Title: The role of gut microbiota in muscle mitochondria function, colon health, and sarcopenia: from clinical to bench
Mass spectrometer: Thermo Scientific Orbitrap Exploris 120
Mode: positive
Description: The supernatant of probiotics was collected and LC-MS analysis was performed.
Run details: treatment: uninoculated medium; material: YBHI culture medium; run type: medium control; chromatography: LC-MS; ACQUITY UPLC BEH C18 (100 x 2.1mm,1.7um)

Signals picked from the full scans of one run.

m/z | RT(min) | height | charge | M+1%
774.5 | 2.63 | 4.6e5 | - | -
237.1 | 2.64 | 2.8e6 | - | -
377.2 | 2.64 | 2.1e6 | - | -
548.3 | 2.64 | 2.0e6 | - | -
604.3 | 2.64 | 2.0e6 | - | -
157.1 | 2.64 | 1.9e6 | - | -
379.2 | 2.64 | 1.8e6 | - | -
554.3 | 2.64 | 1.8e6 | - | -
731.4 | 2.64 | 8.4e5 | - | -
466.2 | 2.64 | 8.4e5 | - | -
277.1 | 2.64 | 8.0e5 | - | -
723.4 | 2.64 | 6.7e5 | - | -
508.3 | 2.64 | 6.6e5 | - | -
435.2 | 2.64 | 6.5e5 | - | -
297.2 | 2.66 | 3.3e6 | - | -
409.2 | 2.66 | 3.2e6 | - | -
242.1 | 2.66 | 2.8e6 | - | -
281.2 | 2.66 | 1.9e6 | - | -
378.2 | 2.66 | 1.8e6 | - | -
352.2 | 2.66 | 1.7e6 | - | -
311.2 | 2.66 | 1.5e6 | - | -
185.1 | 2.66 | 1.4e6 | - | -
419.2 | 2.66 | 1.4e6 | - | -
418.2 | 2.66 | 9.2e5 | - | -
308.1 | 2.66 | 9.0e5 | - | -
568.2 | 2.66 | 7.3e5 | - | -
1013.5 | 2.66 | 7.1e5 | - | -
428.2 | 2.67 | 3.7e6 | - | -
175.1 | 2.67 | 3.5e6 | - | -
306.1 | 2.67 | 3.1e6 | - | -
201.1 | 2.67 | 2.8e6 | - | -
170.1 | 2.67 | 2.6e6 | - | -
504.3 | 2.67 | 2.6e6 | - | -
779.4 | 2.67 | 2.2e6 | 1 | 57
589.2 | 2.67 | 1.9e6 | - | -
316.1 | 2.67 | 1.8e6 | - | -
976.5 | 2.67 | 1.5e6 | 1 | 48
478.3 | 2.67 | 1.4e6 | - | -
470.3 | 2.67 | 1.4e6 | - | -
367.2 | 2.67 | 1.0e6 | - | -
864.6 | 2.67 | 9.4e5 | - | -
319.2 | 2.67 | 9.0e5 | - | -
368.2 | 2.67 | 8.8e5 | - | -
241.1 | 2.67 | 8.8e5 | - | -
322.1 | 2.67 | 7.9e5 | - | -
445.2 | 2.67 | 3.9e5 | - | -
880.5 | 2.67 | 3.7e5 | - | -
511.3 | 2.67 | 3.2e5 | - | -
533.3 | 2.68 | 3.8e6 | - | -
447.2 | 2.68 | 2.8e6 | - | -
226.1 | 2.68 | 2.5e6 | - | -
314.2 | 2.68 | 2.3e6 | - | -
135.1 | 2.68 | 2.0e6 | - | -
490.3 | 2.68 | 2.0e6 | - | -
614.3 | 2.68 | 1.1e6 | - | -
209.1 | 2.68 | 1.1e6 | - | -
442.3 | 2.68 | 9.6e5 | - | -
444.3 | 2.68 | 7.5e5 | - | -
896.5 | 2.68 | 5.9e5 | - | -
664.4 | 2.68 | 5.6e5 | - | -
474.3 | 2.68 | 5.6e5 | - | -
787.5 | 2.69 | 2.7e6 | - | -
711.4 | 2.69 | 2.3e6 | 1 | 39
488.2 | 2.69 | 1.3e6 | - | -
265.1 | 2.69 | 9.1e5 | - | -
381.2 | 2.69 | 9.0e5 | - | -
855.5 | 2.69 | 6.9e5 | - | -
114.1 | 2.69 | 4.6e5 | - | -
431.2 | 2.70 | 2.8e6 | - | -
600.2 | 2.70 | 2.2e6 | 1 | 26
76.6 | 2.70 | 1.8e6 | - | -
724.4 | 2.70 | 1.6e6 | 1 | 38
578.4 | 2.70 | 1.5e6 | - | -
599.4 | 2.70 | 1.2e6 | - | -
831.4 | 2.70 | 6.3e5 | - | -
76.7 | 2.70 | 6.1e5 | - | -
158.1 | 2.70 | 6.1e5 | - | -
207.1 | 2.71 | 1.7e6 | - | -
666.4 | 2.71 | 5.1e5 | - | -
227.1 | 2.72 | 1.1e6 | - | -
783.4 | 2.72 | 8.6e5 | - | -
800.5 | 2.72 | 5.0e5 | - | -
806.5 | 2.73 | 2.2e6 | - | -
300.2 | 2.73 | 2.1e6 | 1 | 19
272.2 | 2.73 | 1.8e6 | - | -
630.4 | 2.73 | 7.4e5 | - | -
291.2 | 2.73 | 2.8e5 | - | -
596.4 | 2.73 | 2.3e5 | - | -
140.1 | 2.74 | 3.0e6 | - | -
375.2 | 2.74 | 8.6e5 | - | -
491.3 | 2.76 | 1.3e6 | - | -
156.0 | 2.76 | 1.0e6 | - | -
364.3 | 2.76 | 3.6e5 | - | -
600.3 | 2.76 | 2.4e5 | - | -
504.3 | 2.77 | 2.6e6 | - | -
262.1 | 2.77 | 1.4e6 | - | -
450.2 | 2.78 | 9.5e5 | - | -
555.3 | 2.78 | 6.8e5 | - | -
815.5 | 2.78 | 6.1e5 | 1 | 44
419.2 | 2.79 | 2.2e6 | 1 | 22
